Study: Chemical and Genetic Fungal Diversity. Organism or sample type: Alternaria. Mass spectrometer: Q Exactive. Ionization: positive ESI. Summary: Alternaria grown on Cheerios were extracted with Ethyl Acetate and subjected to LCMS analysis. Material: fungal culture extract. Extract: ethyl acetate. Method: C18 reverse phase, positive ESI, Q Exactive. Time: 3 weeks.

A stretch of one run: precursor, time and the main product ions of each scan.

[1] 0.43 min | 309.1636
| m/z | rel. int. |
|---|---|
| 127.0724 | 183 |
| 136.0615 | 240 |
| 139.0724 | 999 |
| 151.0723 | 514 |
| 153.0876 | 31 |
| 171.0985 | 136 |
| 183.0985 | 172 |

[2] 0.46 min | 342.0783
| m/z | rel. int. |
|---|---|
| 140.0336 | 40 |
| 180.0878 | 58 |
| 260.0245 | 82 |
| 278.0358 | 999 |
| 279.0391 | 56 |
| 296.0464 | 494 |
| 301.0517 | 820 |
| 302.0556 | 57 |
| 319.0622 | 231 |
| 342.0778 | 39 |

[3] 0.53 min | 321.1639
| m/z | rel. int. |
|---|---|
| 139.0724 | 200 |
| 151.0723 | 396 |
| 153.0879 | 999 |
| 183.0985 | 901 |
| 321.1621 | 43 |

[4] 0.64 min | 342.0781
| m/z | rel. int. |
|---|---|
| 140.0340 | 38 |
| 260.0251 | 74 |
| 278.0357 | 999 |
| 279.0392 | 62 |
| 296.0462 | 516 |
| 301.0517 | 770 |
| 302.0559 | 52 |
| 319.0620 | 201 |
| 342.0782 | 44 |

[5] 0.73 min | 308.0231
| m/z | rel. int. |
|---|---|
| 155.0811 | 286 |
| 156.0845 | 37 |
| 165.0653 | 38 |
| 176.9887 | 34 |
| 198.9955 | 30 |
| 222.0091 | 69 |
| 223.0071 | 230 |
| 223.0380 | 32 |
| 239.0181 | 37 |
| 240.0195 | 225 |
| 241.0165 | 999 |
| 242.0201 | 42 |
| 264.0333 | 46 |
| 276.9954 | 56 |
| 284.0092 | 185 |
| 285.0063 | 852 |
| 286.0077 | 44 |
| 289.9992 | 66 |
| 303.0169 | 64 |
| 308.0223 | 207 |

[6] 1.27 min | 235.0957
| m/z | rel. int. |
|---|---|
| 91.0541 | 77 |
| 100.0756 | 94 |
| 105.0692 | 34 |
| 119.0856 | 39 |
| 120.0806 | 216 |
| 129.0694 | 45 |
| 136.0755 | 92 |
| 157.0636 | 35 |
| 158.0714 | 36 |
| 161.0593 | 48 |
| 161.0958 | 193 |
| 170.0814 | 40 |
| 171.0789 | 33 |
| 174.0670 | 99 |
| 175.0749 | 327 |
| 179.1061 | 45 |
| 185.0594 | 166 |
| 189.0905 | 486 |
| 191.0698 | 237 |
| 193.0491 | 86 |
| 194.0787 | 33 |
| 199.0754 | 37 |
| 207.0648 | 142 |
| 207.1128 | 38 |
| 217.0479 | 42 |
| 217.0850 | 999 |
| 218.0899 | 77 |
| 235.0940 | 861 |

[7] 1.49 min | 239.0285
| m/z | rel. int. |
|---|---|
| 62.9818 | 123 |
| 125.0231 | 39 |
| 125.0595 | 33 |
| 139.0387 | 35 |
| 142.0496 | 42 |
| 153.0907 | 102 |
| 167.0441 | 51 |
| 179.0696 | 34 |
| 181.0855 | 65 |
| 198.1121 | 999 |
| 199.1154 | 31 |
| 221.0790 | 34 |
| 239.0287 | 127 |

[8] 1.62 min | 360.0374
| m/z | rel. int. |
|---|---|
| 116.1069 | 31 |
| 216.1226 | 23 |
| 257.0891 | 95 |
| 360.0373 | 999 |

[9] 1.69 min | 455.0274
| m/z | rel. int. |
|---|---|
| 70.0652 | 74 |
| 203.0008 | 202 |
| 215.1387 | 80 |
| 221.0117 | 999 |
| 222.0152 | 59 |
| 239.0222 | 751 |
| 244.0281 | 31 |
| 257.0321 | 127 |
| 265.0010 | 184 |
| 283.0121 | 691 |
| 301.0224 | 156 |
| 413.2645 | 95 |
| 455.0316 | 33 |

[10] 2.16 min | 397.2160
| m/z | rel. int. |
|---|---|
| 139.0723 | 190 |
| 141.0882 | 100 |
| 151.0723 | 269 |
| 153.0879 | 354 |
| 165.0879 | 647 |
| 171.0984 | 34 |
| 181.0826 | 128 |
| 183.0985 | 269 |
| 195.0985 | 999 |
| 196.1024 | 52 |
| 215.1247 | 31 |
| 227.1247 | 263 |
| 333.1638 | 134 |

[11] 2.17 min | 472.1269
| m/z | rel. int. |
|---|---|
| 84.9594 | 56 |
| 116.0018 | 46 |
| 130.0173 | 58 |
| 134.0124 | 54 |
| 207.0324 | 826 |
| 208.0360 | 43 |
| 221.0476 | 88 |
| 225.0428 | 999 |
| 226.0464 | 64 |
| 235.0271 | 81 |
| 239.0582 | 87 |
| 248.0588 | 56 |
| 250.0745 | 415 |
| 253.0377 | 433 |
| 268.0850 | 318 |
| 271.0483 | 595 |
| 272.0518 | 42 |
| 272.0798 | 119 |
| 281.0319 | 44 |
| 290.0905 | 44 |
| 294.0632 | 42 |
| 312.0740 | 42 |
| 339.0900 | 63 |
| 367.0844 | 112 |
| 385.0946 | 180 |
| 413.0892 | 150 |
| 431.1003 | 231 |
| 472.1290 | 62 |

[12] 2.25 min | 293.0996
| m/z | rel. int. |
|---|---|
| 113.9634 | 14 |
| 127.0725 | 302 |
| 168.1016 | 60 |
| 194.9737 | 20 |
| 197.0600 | 14 |
| 201.0907 | 29 |
| 208.9893 | 13 |
| 212.9848 | 15 |
| 213.0909 | 23 |
| 223.0048 | 384 |
| 224.0079 | 99 |
| 229.0855 | 87 |
| 231.0994 | 18 |
| 239.0696 | 24 |
| 248.1641 | 71 |
| 252.0839 | 63 |
| 257.0804 | 385 |
| 258.0840 | 25 |
| 275.0909 | 140 |
| 276.0960 | 12 |
| 276.1591 | 19 |
| 293.0991 | 999 |

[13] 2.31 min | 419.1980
| m/z | rel. int. |
|---|---|
| 161.0543 | 90 |
| 205.0804 | 159 |
| 237.1067 | 54 |
| 249.1066 | 999 |
| 250.1089 | 62 |
| 419.2008 | 142 |

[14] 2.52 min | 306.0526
| m/z | rel. int. |
|---|---|
| 72.0814 | 37 |
| 113.0593 | 50 |
| 114.0628 | 31 |
| 158.9735 | 78 |
| 176.9841 | 41 |
| 189.0739 | 33 |
| 223.9990 | 70 |
| 242.0104 | 830 |
| 243.0134 | 41 |
| 260.0210 | 801 |
| 261.0241 | 47 |
| 265.0263 | 999 |
| 266.0294 | 72 |
| 283.0365 | 220 |
| 306.0529 | 87 |

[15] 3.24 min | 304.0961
| m/z | rel. int. |
|---|---|
| 113.0594 | 44 |
| 222.0422 | 32 |
| 240.0535 | 146 |
| 258.0643 | 999 |
| 259.0677 | 59 |
| 276.0748 | 258 |
| 281.0802 | 97 |

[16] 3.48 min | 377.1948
| m/z | rel. int. |
|---|---|
| 71.0491 | 326 |
| 81.0697 | 332 |
| 85.0282 | 470 |
| 86.0962 | 422 |
| 87.0439 | 370 |
| 95.0853 | 414 |
| 107.0852 | 394 |
| 109.1009 | 412 |
| 119.0853 | 372 |
| 131.0851 | 368 |
| 133.1009 | 396 |
| 145.1008 | 744 |
| 151.0748 | 339 |
| 157.1007 | 454 |
| 159.1164 | 370 |
| 161.0957 | 384 |
| 173.0957 | 886 |
| 201.1269 | 374 |
| 215.1425 | 368 |
| 227.1422 | 376 |
| 243.1372 | 392 |
| 261.1129 | 326 |
| 295.1684 | 480 |
| 313.1796 | 371 |
| 323.1634 | 507 |
| 341.1737 | 999 |
| 359.1864 | 958 |
| 377.1999 | 715 |

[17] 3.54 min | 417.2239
| m/z | rel. int. |
|---|---|
| 177.0519 | 18 |
| 220.1076 | 31 |
| 245.1505 | 17 |
| 247.1673 | 15 |
| 263.1612 | 381 |
| 264.1648 | 34 |
| 345.2052 | 15 |
| 376.0543 | 25 |
| 399.1713 | 21 |
| 417.2273 | 999 |

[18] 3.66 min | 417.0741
| m/z | rel. int. |
|---|---|
| 167.0700 | 48 |
| 220.1075 | 37 |
| 245.1507 | 46 |
| 247.1665 | 143 |
| 263.1611 | 467 |
| 277.0601 | 120 |
| 278.0676 | 181 |
| 279.0752 | 95 |
| 280.0828 | 55 |
| 291.0212 | 70 |
| 309.0320 | 510 |
| 310.0360 | 72 |
| 311.0475 | 332 |
| 312.0508 | 35 |
| 335.0479 | 53 |
| 353.0580 | 89 |
| 376.0544 | 31 |
| 399.0634 | 999 |
| 400.0667 | 125 |

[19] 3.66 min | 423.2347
| m/z | rel. int. |
|---|---|
| 72.0807 | 40 |
| 167.0313 | 33 |
| 195.0992 | 30 |
| 221.0416 | 53 |
| 221.0936 | 36 |
| 261.1818 | 396 |
| 262.1850 | 41 |
| 263.1611 | 155 |
| 361.1976 | 94 |
| 387.1747 | 46 |
| 387.2138 | 92 |
| 391.1743 | 51 |
| 404.2137 | 137 |
| 405.1868 | 999 |
| 405.2269 | 273 |
| 406.1855 | 146 |
| 406.2279 | 37 |

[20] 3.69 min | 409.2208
| m/z | rel. int. |
|---|---|
| 81.0698 | 126 |
| 85.0282 | 180 |
| 86.0962 | 110 |
| 95.0490 | 103 |
| 95.0853 | 139 |
| 107.0853 | 194 |
| 109.1010 | 131 |
| 119.0853 | 118 |
| 123.0437 | 113 |
| 123.0801 | 103 |
| 125.0958 | 130 |
| 133.1009 | 107 |
| 145.1009 | 135 |
| 153.0542 | 205 |
| 161.0956 | 129 |
| 191.0696 | 99 |
| 201.1269 | 108 |
| 210.1122 | 168 |
| 211.1141 | 126 |
| 217.1203 | 109 |
| 295.1698 | 109 |
| 341.1738 | 126 |
| 355.1913 | 101 |
| 373.2027 | 144 |
| 390.1865 | 236 |
| 391.1716 | 105 |
| 391.2110 | 260 |
| 409.2215 | 999 |

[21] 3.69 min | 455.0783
| m/z | rel. int. |
|---|---|
| 205.0579 | 42 |
| 257.0889 | 211 |
| 259.0746 | 34 |
| 287.0694 | 999 |
| 288.0741 | 157 |
| 307.0591 | 51 |
| 315.0642 | 809 |
| 316.0710 | 433 |
| 317.0766 | 49 |
| 322.1364 | 37 |
| 324.1308 | 61 |
| 333.0746 | 145 |
| 342.1411 | 124 |
| 437.0676 | 35 |
| 437.2126 | 52 |
| 455.0844 | 34 |

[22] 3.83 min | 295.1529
| m/z | rel. int. |
|---|---|
| 81.0697 | 262 |
| 93.0697 | 288 |
| 95.0854 | 445 |
| 119.0854 | 240 |
| 127.0751 | 744 |
| 133.1010 | 259 |
| 157.1007 | 444 |
| 161.0957 | 330 |
| 170.0809 | 274 |
| 171.1163 | 362 |
| 175.1114 | 323 |
| 177.0907 | 325 |
| 178.0856 | 411 |
| 185.0959 | 244 |
| 185.1320 | 353 |
| 199.1114 | 351 |
| 203.1063 | 838 |
| 213.1270 | 725 |
| 217.1216 | 350 |
| 221.1165 | 999 |
| 231.1374 | 869 |
| 241.0857 | 297 |
| 241.1221 | 640 |
| 251.0820 | 410 |
| 259.0963 | 339 |
| 259.1327 | 914 |
| 277.1435 | 730 |
| 278.1387 | 348 |

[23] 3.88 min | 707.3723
| m/z | rel. int. |
|---|---|
| 247.1662 | 282 |
| 343.1501 | 85 |
| 387.2130 | 999 |
| 388.2164 | 123 |

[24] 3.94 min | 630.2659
| m/z | rel. int. |
|---|---|
| 254.0690 | 102 |
| 272.0799 | 728 |
| 273.0832 | 43 |
| 290.0903 | 199 |
| 295.0955 | 58 |
| 433.1630 | 999 |
| 434.1661 | 122 |
| 451.1734 | 80 |
| 458.2198 | 36 |
| 474.1896 | 38 |
| 476.2303 | 33 |

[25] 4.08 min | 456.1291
| m/z | rel. int. |
|---|---|
| 202.9630 | 82 |
| 220.9738 | 435 |
| 243.9897 | 51 |
| 260.0334 | 279 |
| 278.0443 | 999 |
| 279.0475 | 57 |
| 288.0393 | 62 |
| 301.0600 | 125 |
| 306.1416 | 35 |
| 313.1624 | 90 |
| 331.1725 | 39 |
| 400.0678 | 127 |
| 456.1309 | 395 |

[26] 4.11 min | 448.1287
| m/z | rel. int. |
|---|---|
| 151.0387 | 106 |
| 179.0699 | 501 |
| 180.0738 | 32 |
| 180.1013 | 59 |
| 184.0964 | 31 |
| 240.1226 | 78 |
| 251.1248 | 33 |
| 278.9820 | 45 |
| 279.0756 | 34 |
| 293.9925 | 31 |
| 334.9951 | 30 |
| 336.0031 | 255 |
| 336.0513 | 60 |
| 345.0157 | 97 |
| 350.0548 | 49 |
| 374.0550 | 62 |
| 389.1192 | 32 |
| 392.0654 | 999 |
| 393.0684 | 135 |
| 407.1246 | 43 |
| 417.1875 | 91 |
| 431.1185 | 99 |
| 448.1283 | 526 |

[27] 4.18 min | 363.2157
| m/z | rel. int. |
|---|---|
| 81.0697 | 321 |
| 95.0490 | 507 |
| 105.0697 | 294 |
| 107.0853 | 492 |
| 109.1010 | 372 |
| 119.0853 | 437 |
| 121.1009 | 702 |
| 123.0438 | 735 |
| 125.0959 | 483 |
| 127.1115 | 264 |
| 133.1009 | 283 |
| 141.0544 | 627 |
| 145.1009 | 777 |
| 147.1165 | 999 |
| 159.1165 | 272 |
| 173.0958 | 275 |
| 177.0907 | 251 |
| 179.0700 | 246 |
| 187.1479 | 726 |
| 205.1585 | 392 |
| 221.1160 | 336 |
| 243.1375 | 343 |
| 259.1324 | 281 |
| 287.1635 | 405 |
| 309.1839 | 335 |
| 327.1945 | 894 |
| 345.2061 | 789 |
| 363.2196 | 680 |

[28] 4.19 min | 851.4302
| m/z | rel. int. |
|---|---|
| 313.1628 | 45 |
| 331.1732 | 80 |
| 349.1837 | 214 |
| 419.2026 | 554 |
| 420.1786 | 42 |
| 420.2072 | 65 |
| 455.2253 | 999 |
| 456.2281 | 138 |
| 548.2649 | 211 |
| 549.2674 | 33 |
| 654.3060 | 34 |

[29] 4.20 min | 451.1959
| m/z | rel. int. |
|---|---|
| 217.0466 | 54 |
| 235.0573 | 45 |
| 251.0521 | 48 |
| 303.1560 | 41 |
| 319.1874 | 58 |
| 357.2032 | 31 |
| 371.1819 | 47 |
| 373.1982 | 31 |
| 387.1758 | 32 |
| 391.2089 | 33 |
| 401.1933 | 154 |
| 415.1705 | 272 |
| 416.1735 | 33 |
| 419.2030 | 702 |
| 420.2064 | 94 |
| 432.1676 | 46 |
| 433.1755 | 999 |
| 434.1786 | 145 |

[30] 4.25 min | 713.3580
| m/z | rel. int. |
|---|---|
| 86.0962 | 37 |
| 120.0441 | 142 |
| 156.1015 | 149 |
| 162.0544 | 36 |
| 186.0544 | 155 |
| 197.0803 | 35 |
| 204.0650 | 280 |
| 205.0684 | 30 |
| 255.1486 | 66 |
| 271.1434 | 51 |
| 317.1485 | 999 |
| 318.1517 | 178 |
| 343.1596 | 30 |

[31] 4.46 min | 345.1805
| m/z | rel. int. |
|---|---|
| 81.0697 | 69 |
| 87.0440 | 47 |
| 95.0490 | 79 |
| 95.0854 | 48 |
| 105.0697 | 86 |
| 107.0853 | 71 |
| 109.1010 | 82 |
| 119.0853 | 104 |
| 120.0806 | 958 |
| 121.1010 | 54 |
| 123.0438 | 176 |
| 131.0489 | 48 |
| 138.1275 | 78 |
| 141.0544 | 100 |
| 145.1009 | 127 |
| 147.1165 | 276 |
| 159.1166 | 74 |
| 187.1479 | 183 |
| 201.1634 | 83 |
| 232.0965 | 60 |
| 254.1534 | 206 |
| 282.1483 | 71 |
| 299.1743 | 542 |
| 300.1554 | 195 |
| 309.1839 | 77 |
| 317.1848 | 73 |
| 327.1950 | 184 |
| 345.1764 | 999 |

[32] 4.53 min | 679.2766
| m/z | rel. int. |
|---|---|
| 237.0792 | 254 |
| 255.0897 | 139 |
| 359.1154 | 390 |
| 360.1188 | 34 |
| 377.1260 | 999 |
| 378.1293 | 98 |
| 395.1366 | 51 |
| 400.1419 | 105 |
| 499.1627 | 32 |
| 539.2305 | 40 |
| 679.2758 | 566 |

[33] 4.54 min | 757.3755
| m/z | rel. int. |
|---|---|
| 203.1038 | 46 |
| 343.1506 | 158 |
| 401.1926 | 49 |
| 437.2146 | 999 |
| 438.2176 | 160 |

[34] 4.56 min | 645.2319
| m/z | rel. int. |
|---|---|
| 58.0653 | 39 |
| 336.0033 | 148 |
| 345.0156 | 48 |
| 374.0558 | 38 |
| 392.0655 | 880 |
| 393.0679 | 89 |
| 434.2064 | 52 |
| 448.1279 | 999 |
| 449.1313 | 121 |

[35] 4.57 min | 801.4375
| m/z | rel. int. |
|---|---|
| 58.0653 | 91 |
| 199.1437 | 39 |
| 247.1662 | 275 |
| 302.1485 | 37 |
| 312.1698 | 85 |
| 337.1636 | 47 |
| 387.2132 | 999 |
| 388.2164 | 152 |
| 415.2327 | 182 |
| 416.2360 | 71 |
| 434.2062 | 329 |
| 434.7076 | 154 |
| 435.2087 | 31 |
| 437.2146 | 686 |
| 438.2176 | 132 |

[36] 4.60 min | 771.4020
| m/z | rel. int. |
|---|---|
| 357.1775 | 999 |
| 358.1806 | 113 |
| 401.1936 | 31 |
| 437.2148 | 830 |
| 438.2178 | 123 |
| 439.2300 | 37 |

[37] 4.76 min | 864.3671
| m/z | rel. int. |
|---|---|
| 336.0030 | 126 |
| 345.0156 | 49 |
| 374.0551 | 37 |
| 392.0652 | 935 |
| 393.0674 | 138 |
| 439.2301 | 82 |
| 448.1277 | 999 |
| 449.1307 | 177 |
| 667.2640 | 97 |

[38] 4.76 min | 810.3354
| m/z | rel. int. |
|---|---|
| 204.1507 | 50 |
| 230.0748 | 45 |
| 272.0484 | 59 |
| 274.0643 | 200 |
| 276.0801 | 303 |
| 277.0841 | 43 |
| 290.0593 | 59 |
| 292.0742 | 48 |
| 294.0907 | 206 |
| 307.0130 | 227 |
| 308.0696 | 59 |
| 335.0078 | 135 |
| 352.1115 | 81 |
| 363.0746 | 50 |
| 370.1220 | 92 |
| 380.1077 | 54 |
| 390.0713 | 64 |
| 391.0703 | 404 |
| 392.0709 | 235 |
| 398.1162 | 260 |
| 416.1270 | 632 |
| 417.1307 | 109 |
| 448.1277 | 90 |
| 455.1737 | 77 |
| 473.1847 | 517 |
| 474.1880 | 101 |
| 613.2314 | 999 |
| 614.2343 | 223 |

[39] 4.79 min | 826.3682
| m/z | rel. int. |
|---|---|
| 147.1164 | 36 |
| 336.0029 | 93 |
| 342.0901 | 34 |
| 345.0151 | 36 |
| 374.0616 | 37 |
| 376.0834 | 69 |
| 378.0982 | 58 |
| 392.0653 | 673 |
| 393.0680 | 87 |
| 406.0934 | 850 |
| 407.0963 | 112 |
| 416.1496 | 33 |
| 448.1277 | 540 |
| 449.1309 | 84 |
| 483.1697 | 32 |
| 539.1955 | 105 |
| 570.2130 | 999 |
| 571.2162 | 220 |
| 629.2626 | 196 |
| 630.2657 | 50 |

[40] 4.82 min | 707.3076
| m/z | rel. int. |
|---|---|
| 177.0520 | 43 |
| 203.1040 | 41 |
| 237.0793 | 193 |
| 249.0789 | 30 |
| 255.0899 | 105 |
| 313.1100 | 71 |
| 331.1207 | 68 |
| 357.1663 | 125 |
| 358.1696 | 103 |
| 373.1317 | 540 |
| 374.1346 | 49 |
| 391.1418 | 999 |
| 392.1450 | 99 |
| 409.1524 | 37 |
| 414.1576 | 197 |
| 527.1943 | 73 |
| 707.3073 | 585 |

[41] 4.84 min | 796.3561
| m/z | rel. int. |
|---|---|
| 230.0745 | 80 |
| 242.0745 | 59 |
| 258.0693 | 56 |
| 262.1007 | 158 |
| 307.0128 | 119 |
| 335.0074 | 85 |
| 336.0033 | 126 |
| 345.0160 | 43 |
| 354.1267 | 37 |
| 358.1092 | 32 |
| 363.0739 | 37 |
| 374.0598 | 51 |
| 384.1372 | 77 |
| 391.0699 | 343 |
| 392.0668 | 999 |
| 393.0697 | 119 |
| 401.2316 | 36 |
| 402.1476 | 181 |
| 419.1743 | 142 |
| 429.1945 | 135 |
| 430.1984 | 31 |
| 448.1277 | 660 |
| 449.1303 | 117 |
| 459.2052 | 553 |
| 460.2086 | 84 |
| 569.2427 | 81 |
| 599.2522 | 942 |
| 600.2548 | 221 |

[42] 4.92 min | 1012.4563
| m/z | rel. int. |
|---|---|
| 270.0419 | 64 |
| 311.0441 | 65 |
| 336.0024 | 88 |
| 358.1209 | 90 |
| 388.0829 | 447 |
| 389.0904 | 383 |
| 390.0959 | 72 |
| 392.0653 | 606 |
| 393.0685 | 70 |
| 402.0980 | 133 |
| 403.1048 | 67 |
| 408.1737 | 129 |
| 413.0755 | 137 |
| 426.1841 | 170 |
| 438.1841 | 306 |
| 448.1278 | 427 |
| 458.1614 | 706 |
| 459.1653 | 94 |
| 526.2253 | 122 |
| 587.2661 | 85 |
| 605.2783 | 192 |
| 607.2939 | 143 |
| 617.2787 | 76 |
| 635.2880 | 999 |
| 636.2914 | 209 |
| 653.2986 | 892 |
| 654.3021 | 178 |
| 694.3251 | 76 |

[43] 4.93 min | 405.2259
| m/z | rel. int. |
|---|---|
| 81.0697 | 193 |
| 95.0489 | 257 |
| 105.0696 | 249 |
| 107.0853 | 271 |
| 109.1010 | 429 |
| 119.0853 | 250 |
| 123.0438 | 312 |
| 123.1166 | 209 |
| 131.0853 | 169 |
| 133.1008 | 128 |
| 141.0543 | 565 |
| 145.1009 | 243 |
| 147.1165 | 999 |
| 149.0959 | 169 |
| 157.1008 | 133 |
| 159.0801 | 169 |
| 163.0750 | 237 |
| 169.0491 | 254 |
| 177.0906 | 565 |
| 179.0699 | 371 |
| 187.0751 | 127 |
| 187.1477 | 222 |
| 195.1011 | 393 |
| 205.0854 | 399 |
| 223.0959 | 838 |
| 327.1945 | 171 |
| 345.2059 | 179 |
| 405.2216 | 579 |

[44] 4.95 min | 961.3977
| m/z | rel. int. |
|---|---|
| 336.0031 | 107 |
| 345.0158 | 42 |
| 374.0550 | 32 |
| 392.0653 | 900 |
| 393.0682 | 82 |
| 448.1278 | 999 |
| 449.1307 | 115 |
| 764.2933 | 83 |

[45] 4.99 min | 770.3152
| m/z | rel. int. |
|---|---|
| 322.0601 | 190 |
| 336.0030 | 129 |
| 345.0156 | 49 |
| 350.0549 | 547 |
| 351.0582 | 61 |
| 368.0652 | 72 |
| 374.0548 | 36 |
| 390.0699 | 55 |
| 391.0837 | 72 |
| 392.0653 | 855 |
| 393.0681 | 130 |
| 407.1252 | 65 |
| 419.1256 | 398 |
| 419.1749 | 31 |
| 420.1285 | 51 |
| 424.1271 | 36 |
| 437.1352 | 74 |
| 446.1319 | 58 |
| 448.1278 | 683 |
| 449.1306 | 138 |
| 460.1518 | 57 |
| 499.1388 | 36 |
| 517.1493 | 527 |
| 518.1520 | 80 |
| 544.1732 | 32 |
| 573.2113 | 999 |
| 574.2144 | 186 |

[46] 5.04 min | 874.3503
| m/z | rel. int. |
|---|---|
| 232.1452 | 35 |
| 274.0644 | 47 |
| 276.0802 | 46 |
| 292.0740 | 33 |
| 294.0901 | 46 |
| 336.0032 | 130 |
| 345.0162 | 39 |
| 392.0655 | 922 |
| 393.0678 | 169 |
| 399.1762 | 32 |
| 412.0949 | 33 |
| 417.1883 | 130 |
| 419.1714 | 90 |
| 430.1060 | 159 |
| 431.1118 | 41 |
| 431.2034 | 33 |
| 448.1269 | 999 |
| 449.1293 | 227 |
| 449.2132 | 131 |
| 450.1281 | 33 |
| 473.1849 | 204 |
| 474.1886 | 33 |
| 501.1792 | 52 |
| 627.2104 | 98 |
| 645.2212 | 141 |

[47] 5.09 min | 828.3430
| m/z | rel. int. |
|---|---|
| 336.0031 | 149 |
| 345.0159 | 48 |
| 374.0549 | 39 |
| 392.0654 | 999 |
| 393.0682 | 277 |
| 394.0703 | 40 |
| 398.1161 | 78 |
| 416.1267 | 186 |
| 419.1689 | 35 |
| 448.1278 | 976 |
| 449.1307 | 355 |
| 450.1326 | 66 |
| 595.2209 | 35 |
| 613.2309 | 136 |
| 630.2664 | 40 |
| 631.2489 | 32 |

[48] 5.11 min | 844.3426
| m/z | rel. int. |
|---|---|
| 274.0646 | 77 |
| 276.0800 | 104 |
| 288.0801 | 33 |
| 290.0956 | 67 |
| 292.0746 | 39 |
| 294.0905 | 81 |
| 308.1063 | 52 |
| 336.0032 | 138 |
| 345.0156 | 41 |
| 374.0544 | 36 |
| 388.1319 | 46 |
| 392.0655 | 999 |
| 393.0683 | 200 |
| 404.1268 | 70 |
| 432.1215 | 242 |
| 433.1251 | 34 |
| 448.1280 | 993 |
| 449.1311 | 251 |
| 450.1318 | 604 |
| 451.1350 | 83 |
| 491.1587 | 37 |
| 629.2252 | 85 |

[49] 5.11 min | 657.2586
| m/z | rel. int. |
|---|---|
| 254.9816 | 31 |
| 307.0129 | 702 |
| 308.0161 | 60 |
| 318.1326 | 73 |
| 334.0357 | 33 |
| 334.0733 | 46 |
| 335.0077 | 400 |
| 336.0098 | 43 |
| 362.0677 | 41 |
| 363.0751 | 173 |
| 374.1048 | 59 |
| 391.0702 | 999 |
| 392.0722 | 178 |
| 409.0806 | 76 |
| 432.0963 | 92 |
| 442.1415 | 38 |
| 448.1284 | 44 |
| 579.2263 | 35 |
| 597.2361 | 45 |
| 625.2064 | 39 |
| 639.2470 | 335 |
| 640.2505 | 81 |
| 657.2604 | 197 |

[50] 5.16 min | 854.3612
| m/z | rel. int. |
|---|---|
| 336.0031 | 107 |
| 345.0154 | 37 |
| 374.0551 | 30 |
| 391.0691 | 43 |
| 392.0652 | 819 |
| 393.0681 | 85 |
| 448.1277 | 999 |
| 449.1306 | 118 |

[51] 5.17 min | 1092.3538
| m/z | rel. int. |
|---|---|
| 336.0028 | 176 |
| 345.0154 | 71 |
| 374.0546 | 48 |
| 392.0649 | 999 |
| 393.0677 | 103 |
| 448.1273 | 959 |
| 449.1302 | 118 |
